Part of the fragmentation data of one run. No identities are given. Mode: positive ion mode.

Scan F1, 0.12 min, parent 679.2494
n	mz	RA
1	365.136	1000
2	337.104	480
3	366.141	242
4	338.109	100
5	367.138	26
6	365.060	17
7	339.114	15
8	243.098	13
9	391.078	13

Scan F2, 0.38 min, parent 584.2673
n	mz	RA
1	338.172	1000
2	368.183	502
3	339.159	457
4	196.134	258
5	386.193	203
6	350.171	187
7	225.087	148
8	164.107	146
9	260.160	133
10	201.088	129
11	369.174	120
12	387.179	115
13	333.146	115
14	147.077	108

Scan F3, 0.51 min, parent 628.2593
n	mz	RA
1	382.163	1000
2	221.129	630
3	249.124	334
4	251.139	281
5	412.173	253
6	279.134	211
7	383.166	201
8	261.124	165
9	394.162	158
10	269.151	125
11	143.119	117
12	171.113	103
13	293.152	87
14	203.140	85

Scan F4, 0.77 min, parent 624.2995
n	mz	RA
1	622.032	1000
2	378.204	107
3	540.008	98
4	477.991	44
5	588.278	43
6	558.018	35
7	230.140	27
8	392.194	27
9	408.215	25
10	379.208	25
11	475.995	24
12	426.225	21
13	393.973	21
14	187.108	19

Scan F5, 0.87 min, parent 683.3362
n	mz	RA
1	467.254	1000
2	437.243	978
3	366.141	617
4	277.194	594
5	365.139	504
6	335.198	466
7	449.240	428
8	307.204	427
9	305.186	421
10	338.110	335
11	337.107	310
12	468.253	257
13	324.156	244
14	194.118	238

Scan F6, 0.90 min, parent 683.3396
n	mz	RA
1	467.252	1000
2	437.242	814
3	366.143	427
4	277.192	425
5	335.199	396
6	365.139	355
7	305.188	329
8	449.241	315
9	307.202	258
10	337.108	253
11	317.188	231
12	438.244	197
13	468.253	193
14	194.118	168

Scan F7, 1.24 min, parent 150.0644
n	mz	RA
1	105.035	1000
2	95.049	265
3	77.039	258
4	106.035	69
5	96.054	44

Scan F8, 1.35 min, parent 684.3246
n	mz	RA
1	438.227	1000
2	468.240	499
3	277.196	305
4	439.230	258
5	305.190	195
6	450.228	188
7	196.135	175
8	230.141	146
9	469.240	137
10	504.260	124
11	325.143	107
12	194.120	106
13	360.218	99
14	335.200	91

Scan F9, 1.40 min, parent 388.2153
n	mz	RA
1	230.142	1000
2	307.170	273
3	355.192	260
4	212.131	250
5	164.110	148
6	116.071	110
7	215.025	98
8	309.187	96
9	150.090	78
10	129.105	77
11	248.152	74
12	139.040	73
13	216.124	73
14	373.199	72

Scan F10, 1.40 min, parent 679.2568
n	mz	RA
1	365.140	1000
2	337.109	472
3	366.143	199
4	438.229	133
5	338.112	122
6	468.241	93
7	277.196	77
8	305.189	44
9	450.227	43
10	325.144	38
11	230.141	31
12	367.145	29
13	504.262	28
14	196.134	19

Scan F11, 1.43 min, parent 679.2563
n	mz	RA
1	365.140	1000
2	337.109	491
3	366.143	245
4	438.229	166
5	338.111	130
6	468.239	106
7	277.192	89
8	305.190	59
9	450.231	47
10	367.145	35
11	325.140	29
12	307.206	27
13	230.140	27
14	504.258	25

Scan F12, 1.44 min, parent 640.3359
n	mz	RA
1	394.238	1000
2	277.192	714
3	424.250	424
4	305.188	374
5	307.205	252
6	395.241	230
7	281.154	148
8	406.239	145
9	164.109	141
10	230.145	129
11	425.256	109
12	392.203	102
13	306.196	95
14	196.135	95

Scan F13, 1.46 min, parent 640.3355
n	mz	RA
1	394.238	1000
2	277.194	620
3	424.248	435
4	305.189	365
5	395.243	305
6	307.204	220
7	164.108	150
8	278.195	121
9	392.195	119
10	335.200	106
11	281.154	103
12	316.230	89
13	230.141	87
14	394.195	83

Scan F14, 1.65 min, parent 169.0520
n	mz	RA
1	111.009	1000
2	141.056	403
3	126.032	219
4	68.999	141
5	84.961	78
6	112.013	69
7	142.059	50
8	109.027	46
9	102.972	35

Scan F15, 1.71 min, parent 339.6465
n	mz	RA
1	337.110	1000
2	105.035	907
3	163.077	744
4	338.112	221
5	181.052	107
6	217.080	103
7	149.013	84
8	151.007	69
9	247.048	68
10	259.100	62
11	86.095	61
12	267.044	58
13	183.090	52
14	271.096	50

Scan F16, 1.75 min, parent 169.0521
n	mz	RA
1	111.009	1000
2	126.033	403
3	141.056	379
4	68.998	154
5	112.012	91
6	84.960	59
7	96.021	46
8	81.036	45
9	142.060	38
10	97.029	35
11	124.017	33
12	109.031	25
13	70.004	23
14	111.043	23

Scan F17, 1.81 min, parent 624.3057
n	mz	RA
1	622.037	1000
2	540.012	104
3	558.024	36
4	477.995	35
5	263.142	33
6	235.147	32
7	378.208	27
8	476.001	21
9	393.977	18
10	455.993	17
11	413.982	15
12	415.977	13
13	293.154	12
14	541.015	11

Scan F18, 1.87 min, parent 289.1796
n	mz	RA
1	130.088	1000
2	139.040	379
3	217.041	303
4	123.045	299
5	84.081	244
6	147.048	182
7	235.052	127
8	207.070	107
9	105.034	93
10	131.092	84
11	199.029	75
12	259.052	59
13	164.986	51
14	165.056	48

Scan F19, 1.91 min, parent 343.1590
n	mz	RA
1	163.078	1000
2	105.035	902
3	164.080	116
4	319.067	100
5	129.104	89
6	106.037	64
7	116.073	59
8	181.052	47
9	217.041	45
10	95.051	41
11	84.047	40
12	301.051	37
13	170.120	35
14	197.132	34

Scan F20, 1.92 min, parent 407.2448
n	mz	RA
1	230.142	1000
2	323.203	537
3	212.131	415
4	164.108	356
5	371.220	283
6	149.062	159
7	217.043	143
8	235.051	127
9	196.137	120
10	245.187	115
11	353.218	113
12	194.119	101
13	389.239	94
14	200.130	93

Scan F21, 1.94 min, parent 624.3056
n	mz	RA
1	622.038	1000
2	540.013	104
3	235.148	76
4	263.143	75
5	378.208	68
6	558.024	39
7	477.996	39
8	265.157	29
9	293.154	27
10	476.001	23
11	393.975	23
12	408.218	22
13	455.995	20
14	116.072	16

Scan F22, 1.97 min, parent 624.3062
n	mz	RA
1	622.037	1000
2	540.014	108
3	263.143	101
4	235.148	95
5	378.208	88
6	477.996	40
7	265.159	36
8	558.024	34
9	293.154	33
10	408.218	30
11	283.169	22
12	476.000	21
13	116.072	21
14	379.211	20

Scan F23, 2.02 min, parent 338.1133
n	mz	RA
1	338.116	1000
2	167.027	632
3	149.013	470
4	215.027	448
5	131.002	416
6	217.044	358
7	169.020	341
8	326.123	308
9	105.034	289
10	235.051	269
11	151.006	231

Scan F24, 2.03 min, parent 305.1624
n	mz	RA
1	137.062	1000
2	305.162	896
3	138.065	102
4	122.038	98
5	153.072	51
6	105.035	33
7	94.041	33
8	181.070	31
9	213.095	28
10	123.042	25
11	217.039	23
12	131.003	22
13	132.084	21
14	241.090	19

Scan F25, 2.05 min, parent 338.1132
n	mz	RA
1	338.115	1000
2	149.015	577
3	169.022	508
4	151.010	310
5	167.023	239
6	217.081	218
7	105.036	216
8	191.028	216
9	319.061	177
10	215.023	149
11	163.077	146

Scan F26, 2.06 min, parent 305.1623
n	mz	RA
1	305.162	1000
2	137.061	843
3	138.065	90
4	122.038	66
5	181.069	60
6	153.073	42
7	213.094	37
8	215.028	34
9	167.076	19
10	105.035	17
11	149.064	17
12	241.092	17
13	147.044	17
14	182.075	16

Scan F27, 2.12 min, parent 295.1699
n	mz	RA
1	136.078	1000
2	119.050	152
3	197.016	103
4	215.025	90
5	91.056	74
6	179.005	55
7	137.079	52
8	105.035	52
9	121.068	42

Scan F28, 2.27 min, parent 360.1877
n	mz	RA
1	181.053	1000
2	163.079	654
3	105.035	440
4	182.057	109
5	164.084	71
6	153.056	55
7	155.073	55
8	140.051	51
9	123.044	39
10	106.039	37
11	116.074	31
12	95.053	30
13	149.061	29
14	215.031	28

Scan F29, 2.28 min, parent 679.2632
n	mz	RA
1	365.142	1000
2	337.110	521
3	366.147	262
4	338.114	84
5	661.340	32
6	367.144	29
7	463.265	23
8	497.221	19
9	662.348	18
10	677.303	18
11	411.052	12
12	163.078	12

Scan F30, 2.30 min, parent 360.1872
n	mz	RA
1	181.053	1000
2	163.079	435
3	105.036	374
4	182.055	87
5	140.050	85
6	153.056	68
7	171.068	52
8	164.083	33
9	199.065	33
10	125.061	31
11	106.038	28
12	128.109	25
13	155.073	23
14	125.025	22

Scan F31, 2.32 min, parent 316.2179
n	mz	RA
1	149.062	1000
2	105.035	418
3	102.093	348
4	123.119	129
5	150.066	119
6	316.218	69
7	115.041	50
8	128.109	38
9	106.038	26
10	84.082	26
11	81.072	25
12	243.059	17
13	103.095	17
14	95.087	15

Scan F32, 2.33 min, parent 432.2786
n	mz	RA
1	184.137	1000
2	166.126	449
3	202.148	278
4	185.139	134
5	197.134	126
6	81.036	107
7	279.211	78
8	243.139	74
9	86.098	71
10	396.252	70
11	233.083	67
12	132.104	51
13	307.206	50
14	194.121	50

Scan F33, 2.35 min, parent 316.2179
n	mz	RA
1	149.063	1000
2	102.093	504
3	105.035	349
4	123.119	196
5	150.066	106
6	316.218	94
7	115.040	60
8	128.109	53
9	81.072	48
10	106.039	37
11	84.082	34
12	103.096	25
13	124.120	14

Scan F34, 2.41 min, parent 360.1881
n	mz	RA
1	163.079	1000
2	105.035	657
3	167.075	303
4	102.057	113
5	139.052	104
6	164.083	83
7	209.063	73
8	130.069	70
9	227.068	65
10	181.059	58
11	116.073	54
12	86.098	46
13	106.037	37
14	149.061	35

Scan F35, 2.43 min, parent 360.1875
n	mz	RA
1	163.080	1000
2	105.036	517
3	167.074	368
4	128.109	326
5	102.058	158
6	130.066	138
7	191.071	106
8	106.037	104
9	208.099	85
10	116.073	79
11	86.099	78
12	139.054	71
13	164.080	68
14	181.049	65

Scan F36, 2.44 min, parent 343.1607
n	mz	RA
1	163.078	1000
2	105.036	947
3	164.081	125
4	106.039	75
5	181.052	63
6	86.097	43
7	110.062	41
8	153.059	40
9	194.121	39
10	185.085	33
11	215.027	33
12	116.070	28
13	239.141	27
14	149.062	24

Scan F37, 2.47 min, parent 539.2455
n	mz	RA
1	377.190	1000
2	218.098	477
3	378.193	231
4	213.126	97
5	337.111	83
6	185.083	78
7	331.182	77
8	539.245	70
9	219.096	68
10	359.180	67
11	246.091	66
12	191.089	43
13	202.103	26
14	338.120	26

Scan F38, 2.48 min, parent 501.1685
n	mz	RA
1	501.168	1000
2	185.085	162
3	153.057	39
4	219.024	28
5	259.070	28
6	186.088	28
7	317.091	24
8	268.077	23
9	403.102	21
10	471.117	17
11	301.068	17
12	211.059	16
13	154.063	15
14	170.060	13

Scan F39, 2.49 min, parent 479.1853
n	mz	RA
1	209.085	1000
2	185.085	809
3	197.085	700
4	194.062	656
5	227.097	521
6	167.074	420
7	251.130	403
8	263.096	376
9	178.067	252
10	281.109	251
11	195.068	240
12	251.097	224
13	153.057	207
14	182.061	167

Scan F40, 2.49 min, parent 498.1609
n	mz	RA
1	185.085	1000
2	153.057	161
3	209.086	80
4	197.085	75
5	186.088	75
6	154.066	70
7	227.096	68
8	268.077	53
9	194.060	53
10	170.060	49
11	403.098	48
12	167.075	44
13	115.041	42
14	281.108	41

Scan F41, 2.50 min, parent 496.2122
n	mz	RA
1	185.085	1000
2	153.058	217
3	186.088	99
4	209.085	93
5	227.097	93
6	154.065	86
7	197.085	83
8	194.060	68
9	268.075	66
10	170.061	65
11	259.071	50
12	251.131	49
13	281.106	48
14	403.099	48

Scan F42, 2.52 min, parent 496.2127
n	mz	RA
1	185.085	1000
2	153.058	166
3	186.088	116
4	209.085	107
5	227.096	90
6	197.085	68
7	154.065	66
8	133.052	63
9	194.062	57
10	268.075	55
11	170.062	47
12	281.109	46
13	87.046	43
14	115.042	43

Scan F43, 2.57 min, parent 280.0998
n	mz	RA
1	124.089	1000
2	204.048	665
3	108.047	588
4	156.015	520
5	92.051	354
6	213.118	215
7	186.037	151
8	125.092	87
9	122.074	83
10	205.051	61
11	110.062	50
12	157.018	45
13	109.050	44
14	95.062	39

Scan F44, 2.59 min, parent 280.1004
n	mz	RA
1	124.089	1000
2	204.049	632
3	108.047	575
4	156.015	501
5	92.051	344
6	213.118	195
7	186.037	159
8	125.092	78
9	122.074	73
10	205.051	57
11	110.062	50
12	109.050	41
13	125.075	40
14	95.062	39

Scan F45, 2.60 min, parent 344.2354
n	mz	RA
1	105.035	1000
2	163.079	989
3	89.061	888
4	133.089	860
5	186.152	259
6	177.117	232
7	164.080	150
8	327.206	88
9	215.028	68
10	195.126	54
11	287.081	53
12	153.060	47
13	271.082	46
14	139.982	45

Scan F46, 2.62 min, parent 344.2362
n	mz	RA
1	105.036	1000
2	163.079	972
3	89.062	968
4	133.089	667
5	186.153	281
6	177.116	202
7	164.082	153
8	106.041	91
9	327.208	85
10	188.131	76
11	157.994	68
12	166.127	63
13	217.080	54
14	128.110	52

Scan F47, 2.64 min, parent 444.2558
n	mz	RA
1	199.113	1000
2	171.117	605
3	114.094	347
4	143.121	346
5	133.064	177
6	181.101	172
7	86.098	141
8	200.115	101
9	185.132	90
10	153.107	89
11	172.120	64
12	125.110	62
13	246.150	42
14	284.203	42

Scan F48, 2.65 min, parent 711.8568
n	mz	RA
1	588.807	1000
2	302.142	752
3	589.307	600
4	603.813	392
5	604.315	325
6	589.811	229
7	621.823	140
8	182.123	136
9	199.112	131
10	307.137	129
11	500.244	124
12	436.181	123
13	227.108	121
14	129.105	121

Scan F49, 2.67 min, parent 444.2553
n	mz	RA
1	199.112	1000
2	171.117	658
3	114.094	454
4	143.121	436
5	133.064	213
6	181.101	160
7	86.098	151
8	200.115	125
9	153.106	106
10	185.133	100
11	125.110	95
12	172.119	74
13	246.149	43
14	284.202	43

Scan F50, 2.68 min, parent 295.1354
n	mz	RA
1	120.083	1000
2	175.090	190
3	180.106	183
4	200.076	161
5	121.067	97
6	130.068	88
7	235.113	73
8	91.056	65
9	172.079	65
10	121.086	61
11	103.056	42
12	190.090	42
13	163.080	37
14	88.042	36

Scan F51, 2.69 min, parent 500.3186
n	mz	RA
1	385.253	1000
2	272.168	919
3	129.105	878
4	254.156	672
5	171.116	642
6	210.129	344
7	180.108	324
8	236.144	294
9	386.258	277
10	116.073	223
11	229.161	221
12	367.242	216
13	500.315	196
14	126.093	155

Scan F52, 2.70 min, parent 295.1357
n	mz	RA
1	120.083	1000
2	180.107	159
3	175.091	159
4	200.075	115
5	121.068	88
6	121.086	84
7	130.068	76
8	91.056	70
9	235.113	62
10	172.079	58
11	103.057	50
12	88.041	47
13	182.064	45
14	144.084	37

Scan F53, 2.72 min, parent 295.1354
n	mz	RA
1	120.083	1000
2	175.091	176
3	180.107	166
4	200.075	129
5	121.067	96
6	121.086	85
7	172.080	70
8	130.068	70
9	91.056	57
10	103.056	52
11	235.113	48
12	88.041	43
13	182.063	33
14	163.079	32

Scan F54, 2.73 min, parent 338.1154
n	mz	RA
1	338.119	1000
2	128.109	577
3	132.083	464
4	169.024	406
5	110.071	363
6	149.017	340
7	86.063	235
8	180.082	235
9	151.010	214
10	215.029	206
11	247.055	206
12	131.005	190
13	166.129	190
14	178.091	165

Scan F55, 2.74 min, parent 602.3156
n	mz	RA
1	217.123	1000
2	255.104	281
3	273.114	200
4	227.107	149
5	218.126	110
6	245.117	108
7	357.189	71
8	330.210	55
9	86.098	44
10	368.191	43
11	274.116	42
12	116.073	38
13	199.111	36
14	70.067	30

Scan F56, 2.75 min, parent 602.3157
n	mz	RA
1	217.123	1000
2	255.103	327
3	273.115	206
4	227.108	173
5	218.127	119
6	245.119	109
7	86.098	64
8	357.190	52
9	116.072	48
10	199.111	47
11	213.128	39
12	70.066	39
13	256.107	39
14	330.211	34

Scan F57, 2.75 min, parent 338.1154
n	mz	RA
1	338.116	1000
2	180.081	496
3	105.035	338
4	131.004	289
5	151.011	263
6	173.016	251
7	166.127	238
8	288.204	238
9	199.086	217
10	81.036	215
11	191.027	215
12	167.084	212
13	177.105	202
14	200.088	199

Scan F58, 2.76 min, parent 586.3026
n	mz	RA
1	213.128	1000
2	243.086	321
3	346.188	271
4	261.096	179
5	215.090	140
6	214.131	140
7	197.096	128
8	374.182	126
9	151.091	116
10	233.099	107
11	116.073	61
12	347.191	60
13	403.220	56
14	244.088	48

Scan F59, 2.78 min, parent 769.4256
n	mz	RA
1	553.335	1000
2	523.324	765
3	335.204	648
4	307.209	521
5	305.193	488
6	277.197	453
7	554.339	369
8	317.193	282
9	404.264	234
10	434.276	230
11	524.327	226
12	535.324	213
13	196.138	185
14	416.264	183

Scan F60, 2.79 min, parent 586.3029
n	mz	RA
1	213.128	1000
2	243.086	356
3	346.188	296
4	261.096	178
5	215.091	117
6	197.097	113
7	374.182	103
8	151.091	102
9	214.132	100
10	233.100	76
11	116.072	64
12	283.157	57
13	347.194	45
14	403.216	41

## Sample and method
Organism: Homo sapiens
Instrument: maXis
Preparation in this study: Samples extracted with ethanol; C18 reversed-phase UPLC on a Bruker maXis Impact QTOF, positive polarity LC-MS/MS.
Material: feces
Method: C18 RP-UPLC maXis Impact positive mode
Clinical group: healthy late preterm infant
Accession: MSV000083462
